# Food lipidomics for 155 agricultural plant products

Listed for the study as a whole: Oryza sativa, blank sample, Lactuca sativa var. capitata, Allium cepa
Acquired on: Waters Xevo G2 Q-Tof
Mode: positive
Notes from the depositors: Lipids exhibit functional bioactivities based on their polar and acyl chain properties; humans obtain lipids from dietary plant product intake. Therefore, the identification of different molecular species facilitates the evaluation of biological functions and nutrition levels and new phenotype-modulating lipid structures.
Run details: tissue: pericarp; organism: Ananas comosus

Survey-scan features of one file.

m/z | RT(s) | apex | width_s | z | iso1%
615.911 | 120 | 6.5e2 | 2 | 2 | 55
319.282 | 120 | 4.0e2 | 2 | - | -
129.100 | 120 | 3.6e2 | 2 | - | -
275.256 | 121 | 7.3e2 | 3 | - | -
660.450 | 121 | 5.8e2 | 3 | - | -
659.947 | 121 | 1.6e3 | 1 | 1 | 10
346.330 | 121 | 1.5e3 | 3 | - | -
638.443 | 121 | 5.0e2 | 3 | - | -
593.405 | 121 | 4.8e2 | 3 | - | -
615.926 | 122 | 6.5e2 | 2 | - | -
682.469 | 122 | 5.1e2 | 5 | - | -
659.446 | 122 | 1.6e3 | 4 | - | -
128.111 | 122 | 3.8e2 | 2 | - | -
637.428 | 122 | 1.5e3 | 4 | 2 | 74
616.428 | 122 | 4.5e2 | 2 | - | -
347.333 | 122 | 4.3e2 | 2 | - | -
522.358 | 123 | 6.6e2 | 1 | - | -
571.386 | 123 | 4.6e2 | 4 | - | -
618.427 | 123 | 3.9e2 | 2 | - | -
483.401 | 123 | 3.6e2 | 2 | - | -
593.894 | 123 | 5.5e2 | 2 | - | -
606.904 | 124 | 4.4e2 | 3 | - | -
391.279 | 124 | 4.1e2 | 3 | - | -
615.408 | 124 | 8.9e2 | 5 | 1 | 39
593.398 | 124 | 7.7e2 | 4 | - | -
111.092 | 124 | 5.9e2 | 3 | - | -
593.911 | 124 | 5.5e2 | 4 | - | -
129.105 | 124 | 4.1e2 | 6 | - | -
453.345 | 124 | 5.1e2 | 2 | - | -
522.349 | 124 | 5.0e2 | 2 | - | -
147.933 | 125 | 1.1e3 | 3 | - | -
324.293 | 125 | 9.1e2 | 2 | - | -
637.922 | 125 | 4.3e2 | 2 | - | -
615.415 | 125 | 8.0e2 | 1 | - | -
650.428 | 125 | 3.9e2 | 2 | - | -
331.288 | 125 | 4.4e2 | 1 | - | -
324.287 | 126 | 1.1e3 | 2 | - | -
337.333 | 126 | 7.9e2 | 3 | - | -
628.426 | 126 | 7.6e2 | 3 | 1 | 43
111.090 | 126 | 5.7e2 | 1 | - | -
199.170 | 126 | 3.6e2 | 3 | - | -
188.958 | 126 | 9.2e2 | 11 | - | -
628.925 | 126 | 5.4e2 | 3 | - | -
585.394 | 126 | 3.9e2 | 2 | - | -
619.432 | 127 | 1.2e3 | 2 | - | -
618.424 | 127 | 1.1e3 | 2 | - | -
606.415 | 127 | 1.0e3 | 3 | 2 | 98
149.932 | 127 | 8.0e2 | 17 | - | -
585.411 | 127 | 6.9e2 | 3 | - | -
608.417 | 127 | 4.7e2 | 1 | - | -
255.229 | 127 | 3.8e2 | 2 | - | -
179.064 | 127 | 4.7e2 | 1 | - | -
586.417 | 128 | 8.4e2 | 4 | - | -
478.438 | 128 | 5.1e2 | 6 | 1 | 43
169.135 | 128 | 4.5e2 | 4 | - | -
251.186 | 128 | 4.2e2 | 6 | - | -
564.402 | 129 | 1.3e3 | 5 | 2 | 65
567.306 | 129 | 4.8e2 | 5 | - | -
588.370 | 131 | 1.6e3 | 4 | - | -
624.438 | 131 | 1.0e3 | 6 | - | -
383.315 | 131 | 7.4e2 | 7 | - | -
171.150 | 131 | 5.5e2 | 14 | - | -
691.237 | 131 | 4.8e2 | 5 | - | -
656.281 | 131 | 3.7e2 | 5 | - | -
1018.699 | 132 | 1.2e3 | 3 | 1 | 70
184.072 | 132 | 1.0e3 | 5 | - | -
489.845 | 133 | 8.0e2 | 4 | - | -
443.805 | 134 | 1.4e3 | 4 | - | -
604.351 | 134 | 7.7e2 | 6 | - | -
572.714 | 134 | 5.2e2 | 3 | - | -
452.319 | 135 | 1.4e3 | 5 | - | -
618.429 | 136 | 1.5e3 | 5 | 1 | 61
300.295 | 136 | 7.3e2 | 6 | - | -
601.423 | 136 | 4.6e2 | 9 | - | -
432.318 | 137 | 9.5e2 | 4 | - | -
337.271 | 137 | 8.8e2 | 7 | - | -
284.267 | 137 | 7.9e2 | 5 | - | -
185.119 | 137 | 6.1e2 | 5 | - | -
300.288 | 137 | 4.0e2 | 14 | - | -
149.022 | 138 | 4.4e2 | 10 | - | -
805.537 | 139 | 1.4e3 | 6 | 2 | 74
827.544 | 139 | 7.5e2 | 8 | 2 | 69
849.559 | 139 | 4.2e2 | 5 | - | -
740.506 | 142 | 1.3e3 | 6 | - | -
762.507 | 143 | 1.4e3 | 9 | - | -
740.996 | 143 | 4.4e2 | 7 | - | -
580.403 | 143 | 1.0e3 | 4 | - | -
568.385 | 144 | 5.8e2 | 5 | - | -
170.127 | 144 | 8.3e2 | 13 | - | -
607.425 | 144 | 5.4e2 | 2 | - | -
622.455 | 145 | 1.2e3 | 2 | - | -
496.482 | 145 | 8.4e2 | 5 | 1 | 39
620.425 | 145 | 5.7e2 | 2 | - | -
607.918 | 145 | 4.1e2 | 2 | - | -
508.383 | 145 | 4.1e2 | 1 | - | -
652.457 | 145 | 5.6e2 | 2 | - | -
687.447 | 145 | 5.3e2 | 4 | - | -
686.949 | 145 | 3.8e2 | 2 | - | -
651.945 | 145 | 1.4e3 | 7 | - | -
147.932 | 145 | 9.7e2 | 18 | - | -
